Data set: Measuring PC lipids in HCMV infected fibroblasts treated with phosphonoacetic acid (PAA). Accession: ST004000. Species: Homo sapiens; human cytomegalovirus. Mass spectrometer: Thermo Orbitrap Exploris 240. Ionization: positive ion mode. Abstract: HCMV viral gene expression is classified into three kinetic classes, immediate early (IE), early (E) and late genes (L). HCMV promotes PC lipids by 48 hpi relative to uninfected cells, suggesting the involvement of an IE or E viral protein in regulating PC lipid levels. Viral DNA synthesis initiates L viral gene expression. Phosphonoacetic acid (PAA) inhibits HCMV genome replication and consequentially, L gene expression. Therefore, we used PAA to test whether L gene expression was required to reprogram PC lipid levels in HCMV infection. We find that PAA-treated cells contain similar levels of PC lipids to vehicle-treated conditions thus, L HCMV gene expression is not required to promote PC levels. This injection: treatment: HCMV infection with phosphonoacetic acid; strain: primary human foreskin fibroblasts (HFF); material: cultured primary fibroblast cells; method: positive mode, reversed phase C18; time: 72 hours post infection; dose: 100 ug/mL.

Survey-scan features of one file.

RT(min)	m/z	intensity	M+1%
1.94	201.0057	6.3e4	-
1.94	223.1329	6.0e4	-
1.95	245.0507	5.3e5	-
1.95	203.0038	3.2e5	-
1.95	277.1797	3.0e5	28
1.95	485.0083	1.5e5	-
1.95	576.1080	1.4e5	36
1.95	221.1173	1.3e5	-
1.95	218.0190	1.2e5	-
1.95	435.3218	1.1e5	-
1.95	548.0767	1.1e5	41
1.95	430.2010	1.1e5	-
1.95	259.0663	9.6e4	-
1.95	536.2430	7.9e4	-
1.97	225.1962	2.6e5	-
1.97	502.1258	2.5e5	28
1.97	364.9842	2.5e5	-
1.97	453.0730	2.0e5	-
1.97	320.0321	1.7e5	16
1.97	442.3375	1.6e5	26
1.97	318.9423	1.5e5	-
1.97	336.9529	1.3e5	-
1.97	516.1414	1.2e5	39
1.97	438.1641	1.2e5	-
1.97	594.1185	1.1e5	56
1.97	295.1904	1.1e5	-
1.97	214.0241	1.1e5	-
1.97	214.0896	1.1e5	-
1.97	580.1031	7.7e4	-
1.97	397.0105	7.7e4	-
1.97	640.0698	7.3e4	-
1.97	410.9354	7.3e4	-
1.97	200.0084	7.2e4	-
1.97	277.1433	7.2e4	-
1.97	483.3523	7.0e4	-
1.97	201.0245	6.2e4	-
1.97	382.1016	6.1e4	-
1.99	276.9861	4.0e5	-
1.99	378.9999	3.2e5	20
1.99	332.9580	2.3e5	-
1.99	262.9705	2.1e5	-
1.99	350.9686	2.0e5	-
1.99	425.0417	1.7e5	30
1.99	501.3826	1.4e5	-
1.99	562.0926	1.3e5	-
1.99	654.0857	1.2e5	37
1.99	411.0261	1.0e5	-
1.99	265.1797	8.1e4	-
1.99	277.9856	7.4e4	-
2.00	333.0488	7.1e5	-
2.00	227.0402	3.9e5	-
2.00	346.9736	2.1e5	-
2.00	407.0312	1.7e5	21
2.00	338.3418	1.0e5	-
2.00	216.9650	9.9e4	-
2.00	451.3611	9.8e4	-
2.00	292.0013	9.4e4	-
2.00	244.9964	8.3e4	-
2.00	527.0552	7.8e4	-
2.00	251.0468	7.4e4	-
2.00	456.0838	6.7e4	-
2.00	540.5965	6.5e4	-
2.02	559.4244	2.8e5	-
2.02	433.3313	1.6e5	-
2.02	513.0397	1.2e5	-
2.02	452.1797	9.0e4	-
2.02	465.3767	7.9e4	-
2.02	438.9666	7.7e4	-
2.02	760.0943	7.7e4	60
2.02	403.2327	7.6e4	-
2.02	249.1845	7.1e4	-
2.02	642.2850	6.3e4	-
2.03	305.0175	8.0e5	-
2.03	246.9756	2.0e5	-
2.03	232.9599	1.6e5	-
2.03	275.0069	1.4e5	-
2.03	335.1853	1.2e5	-
2.03	321.0300	1.2e5	-
2.03	334.0481	1.1e5	-
2.03	307.0144	9.3e4	-
2.03	604.1395	8.1e4	-
2.03	484.6352	7.9e4	-
2.03	292.9986	7.1e4	-
2.05	260.9912	2.3e5	-
2.05	499.0240	1.4e5	38
2.05	466.1954	1.3e5	29
2.05	248.9549	1.3e5	-
2.05	230.9807	1.1e5	-
2.05	470.3323	8.8e4	-
2.05	700.1275	8.4e4	-
2.05	363.2165	8.0e4	-
2.05	424.9511	7.0e4	-
2.05	563.0933	6.3e4	-
2.05	542.5931	6.3e4	-
2.05	664.1971	6.0e4	-
2.07	375.0957	7.1e5	16
2.07	291.0018	5.7e5	-
2.07	500.3792	4.7e5	-
2.07	393.0156	2.5e5	30
2.07	608.1341	2.0e5	34
2.07	396.1173	1.3e5	-
2.07	572.2039	1.2e5	-
2.07	488.1100	1.1e5	-
2.07	556.4053	1.1e5	-
2.07	474.0943	1.0e5	-
2.07	668.1011	9.8e4	-
2.07	415.2115	9.6e4	-
2.07	558.1883	9.2e4	44
2.07	215.0213	7.7e4	-
2.07	508.2421	6.3e4	-
2.08	284.2947	2.2e5	25
2.08	439.0572	1.7e5	30
2.08	327.0081	1.6e5	-
2.08	306.0168	1.4e5	-
2.08	586.2196	1.1e5	-
2.08	678.2126	8.5e4	-
2.08	514.3582	6.6e4	-
2.08	484.1153	6.2e4	-
2.10	622.1499	1.5e5	-
2.10	528.3741	1.0e5	28
2.10	498.3637	6.3e4	-
2.10	308.7626	6.2e4	-
2.11	329.0051	1.8e5	-
2.11	424.1485	1.8e5	-
2.11	335.0457	9.6e4	-
2.11	544.1727	9.3e4	48
2.15	494.2266	8.1e4	38
2.15	572.4005	6.0e4	-
2.18	223.0637	8.1e4	-
2.18	251.1642	6.0e4	-
2.19	209.1900	3.9e5	-
2.19	421.0468	1.2e5	-
2.19	728.1588	7.5e4	-
2.19	614.4473	7.1e4	34
2.21	600.2351	1.0e5	-
2.21	480.2110	8.9e4	-
2.21	614.2506	7.7e4	-
2.21	221.1899	7.3e4	-
2.21	366.7210	6.9e4	-
2.21	560.4269	6.7e4	-
2.21	623.1513	6.3e4	-
2.21	430.8882	6.2e4	-
2.21	435.0624	6.1e4	-
2.23	714.1431	9.7e4	-
2.23	682.1168	9.2e4	-
2.24	481.1041	1.0e5	-
2.24	210.1934	8.1e4	-
2.24	389.1116	7.5e4	-
2.26	530.1570	2.1e5	35
2.26	590.1235	7.5e4	-
2.28	586.4159	1.0e5	-
2.29	361.0801	5.4e5	17
2.31	410.1327	1.0e5	-
2.31	650.1814	6.7e4	-
2.34	675.5082	2.3e5	24
2.34	367.2379	9.8e4	-
2.36	234.1619	6.1e4	-
2.40	674.5049	5.8e5	-
2.40	467.0885	8.2e4	29
2.44	636.1656	1.4e5	35
2.44	616.1766	1.0e5	-
2.44	272.1069	8.8e4	-
2.47	467.8370	1.8e5	-
2.47	324.1936	6.4e4	-
2.47	706.2439	6.2e4	53
2.47	644.4577	6.2e4	47
2.49	485.8112	1.6e5	-
2.49	403.1270	1.2e5	-
2.49	271.1903	6.6e4	-
2.50	720.2595	6.3e4	-
2.50	258.1466	6.1e4	-
2.58	732.5467	3.1e5	44
2.60	513.8424	1.4e5	-
2.60	350.9822	6.4e4	-
2.84	389.1115	2.2e5	18
2.86	790.5885	1.4e5	-
2.86	558.1884	7.6e4	-
2.94	791.5920	7.1e4	-
2.94	237.1848	6.3e4	25
2.95	438.1642	8.1e4	-
3.03	513.8424	1.4e5	-
3.05	796.5418	7.4e4	58
3.08	313.1434	1.7e5	-
3.10	752.5154	1.0e5	-
3.10	267.1719	7.9e4	-
3.15	708.4892	1.3e5	46
3.18	664.4629	1.6e5	-
3.20	282.2791	1.6e5	22
3.20	345.1849	1.4e5	-
3.20	205.0859	1.2e5	14
3.20	333.3345	1.0e5	16
3.20	300.2896	9.5e4	-
3.20	544.1726	8.9e4	-
3.21	848.6304	6.6e4	58
3.23	665.4662	7.0e4	-
3.25	621.4403	6.9e4	-
3.31	620.4367	1.7e5	-
3.31	576.4103	1.6e5	41
3.33	399.2506	1.1e5	-
3.36	532.3842	1.4e5	36
3.39	332.3312	4.0e5	-
3.39	468.3083	1.5e5	28
3.39	488.3581	1.0e5	32
3.86	513.8425	2.3e5	18
3.86	485.8113	1.4e5	-
3.86	467.8369	1.2e5	-
3.86	471.7955	1.2e5	-
3.86	453.7848	9.2e4	-
3.86	439.8057	8.8e4	-
3.86	470.8115	8.4e4	-
3.86	350.9823	6.6e4	-
3.88	379.0137	6.6e4	-
3.97	494.3240	4.5e5	28
3.97	389.1115	1.2e5	23
3.99	441.3339	1.3e5	-
4.10	417.1426	6.8e4	-
4.14	302.3053	6.1e4	-
4.18	513.8422	1.5e5	-
4.23	545.3431	9.7e4	-
4.25	526.2927	2.5e5	45
4.25	572.2038	9.3e4	48
4.25	546.2565	8.7e4	-
4.26	568.3397	6.3e4	-
4.28	482.3239	7.6e4	-
4.30	544.3396	2.8e5	-
4.30	520.3397	1.8e5	26
4.30	524.2746	1.6e5	32
4.35	361.2738	6.7e4	-
4.36	311.1793	1.6e5	-
4.36	524.2982	7.3e4	-
4.38	388.2638	6.8e4	-
4.41	228.2322	2.0e5	19
4.41	530.2874	8.9e4	33
4.41	678.2126	7.6e4	-
4.43	508.3396	1.1e5	-
4.43	360.3625	8.2e4	-
4.43	372.1593	7.6e4	-
4.43	399.2508	7.6e4	-
4.44	374.2477	1.4e5	-
4.46	330.3367	1.8e5	-
4.46	570.3551	9.5e4	-
4.46	416.2947	7.4e4	-
4.47	600.4677	1.0e5	-
4.49	528.3085	3.0e5	41
4.49	297.0824	1.4e5	-
4.49	438.3787	1.2e5	-
4.49	550.2901	8.3e4	-
4.51	512.4155	1.2e5	-
4.51	658.5099	6.8e4	-
4.52	295.1903	6.5e4	-
4.54	394.3529	1.0e5	-
4.54	319.2265	8.5e4	-
4.54	337.1564	7.9e4	-
4.55	476.2746	1.1e5	-
4.55	377.3261	1.0e5	-
4.55	498.2570	7.5e4	-
4.57	546.3554	3.1e5	-
4.57	285.2423	1.2e5	-
4.57	565.3530	8.3e4	-
4.57	892.5420	7.5e4	-
4.57	328.3210	7.4e4	-
4.57	303.2529	7.0e4	-
4.57	804.4891	6.8e4	-
4.59	325.2349	2.8e5	26
4.59	339.2893	2.6e5	-
4.59	299.0617	1.2e5	-
4.59	402.3942	1.0e5	-
4.59	654.2962	8.9e4	-
4.59	363.2893	7.7e4	-
4.60	848.5156	6.9e4	-
4.62	454.2927	4.7e5	28
4.63	429.3187	1.8e5	-
4.63	680.3119	9.2e4	-
4.63	716.4366	7.7e4	-
4.63	279.2487	7.5e4	-
4.63	584.3272	6.8e4	-
4.63	424.3634	6.3e4	-
4.65	504.3085	5.8e5	30
4.65	524.2722	2.2e5	-
4.65	275.2580	1.6e5	-
4.65	343.2114	1.1e5	-
4.65	547.3585	1.1e5	-
4.65	452.3945	7.6e4	-
4.65	314.1467	7.2e4	-
4.65	760.4634	6.6e4	-
4.65	309.2059	6.2e4	-
4.67	518.3216	3.5e5	30
4.67	491.3607	2.2e5	-
4.67	269.0993	2.0e5	-
4.67	372.2168	8.8e4	-
4.67	360.3623	6.1e4	-
4.67	548.3861	6.1e4	-
4.68	524.3612	3.1e5	-
4.68	544.3373	2.8e5	45
4.68	281.0511	1.1e5	-
4.68	556.4416	1.1e5	-
4.68	548.2720	1.0e5	-
4.70	313.1434	2.1e5	-
4.70	583.3239	2.0e5	-
4.70	660.2471	7.0e4	-
4.71	531.3275	1.8e5	-
4.71	601.3348	1.2e5	-
4.71	572.3709	1.1e5	-
4.71	289.2737	1.1e5	-
4.71	623.3162	8.0e4	-
4.73	403.2326	2.2e5	-
4.73	333.3345	7.4e4	-
4.73	240.2322	7.0e4	-
4.73	203.1430	6.1e4	-
4.75	492.3064	6.7e4	-
4.75	249.1849	6.6e4	-
4.75	303.2319	6.2e4	-
4.76	530.3239	4.4e5	-
4.76	417.1426	1.2e5	-
4.76	508.3033	9.1e4	-
4.76	550.3501	7.3e4	-
4.78	490.3372	1.3e5	-
4.78	625.2365	7.2e4	-
4.78	571.4607	7.0e4	-
4.78	251.1642	6.6e4	-
4.78	402.3579	6.5e4	-
4.80	526.3138	2.8e5	-
4.80	385.2926	1.9e5	27
4.80	552.3057	1.2e5	-
4.80	551.3455	8.9e4	-
4.80	952.5782	8.5e4	-
4.81	269.2475	2.1e5	-
4.81	425.2146	1.8e5	-
4.81	372.2897	1.3e5	36
4.81	371.2558	7.2e4	-
4.81	573.3582	6.3e4	-
4.83	504.3530	1.5e5	-
4.83	237.2213	9.3e4	-
4.83	600.2351	7.7e4	-
4.84	355.2819	8.5e5	24
4.84	548.2957	1.0e5	-
4.84	348.2897	1.0e5	-
4.84	333.2998	8.0e4	-
4.88	438.2978	4.1e5	28
4.88	506.3240	1.5e5	-
4.88	339.2505	1.2e5	-
4.88	326.3782	9.7e4	-
4.88	527.3173	9.2e4	-
4.88	462.3061	8.9e4	-
4.88	392.3735	7.5e4	-
4.89	510.3552	2.2e5	32
4.89	482.4049	1.9e5	-
4.89	350.3265	1.2e5	-
4.89	460.2800	9.1e4	-
4.89	399.3258	8.1e4	-
4.89	996.6048	7.2e4	-
4.89	476.3216	6.8e4	-
4.89	239.2249	6.4e4	-
4.91	311.0981	2.3e5	-
4.91	614.4834	1.2e5	-
4.91	350.2777	8.0e4	-
4.91	640.2977	7.0e4	-
4.92	908.5521	1.1e5	55
4.92	300.2897	8.1e4	-
4.92	299.2580	6.9e4	-
4.92	514.3503	6.5e4	-
4.94	556.3974	1.4e5	-
4.94	428.3735	8.8e4	-
4.96	570.4572	1.5e5	-
4.96	237.0792	1.3e5	-
4.96	864.5261	8.5e4	-
4.96	465.3167	7.8e4	-
4.96	428.3369	7.0e4	-
4.97	482.3604	5.7e5	28
4.97	367.3359	3.9e5	30
4.97	562.4017	2.5e5	46
4.97	628.4990	8.6e4	-
4.97	672.5255	7.0e4	-
4.97	674.4146	6.1e4	-
4.99	385.3464	5.9e5	32
4.99	411.3081	4.8e5	22
4.99	576.4174	3.3e5	-
4.99	371.1013	2.3e5	-
4.99	526.4311	2.1e5	-
4.99	355.0698	1.7e5	-
4.99	548.3707	1.5e5	-
4.99	230.2114	1.1e5	-
4.99	389.3262	1.1e5	-
4.99	367.2819	7.8e4	-
4.99	448.4000	7.1e4	-
5.00	464.3133	2.7e5	-
5.00	315.1380	2.0e5	-
5.00	554.1755	1.5e5	43
5.00	536.3711	8.7e4	-
5.00	255.2318	8.7e4	-
5.02	381.2976	4.9e5	31
5.02	258.2702	3.1e5	-
5.02	427.3030	2.0e5	-
5.02	376.3420	1.2e5	-
5.02	387.3106	8.9e4	-
5.02	566.8881	7.3e4	-
5.04	554.3219	1.7e5	-
5.04	480.3448	1.4e5	-
5.04	527.4346	7.6e4	-
5.04	279.0933	7.4e4	-
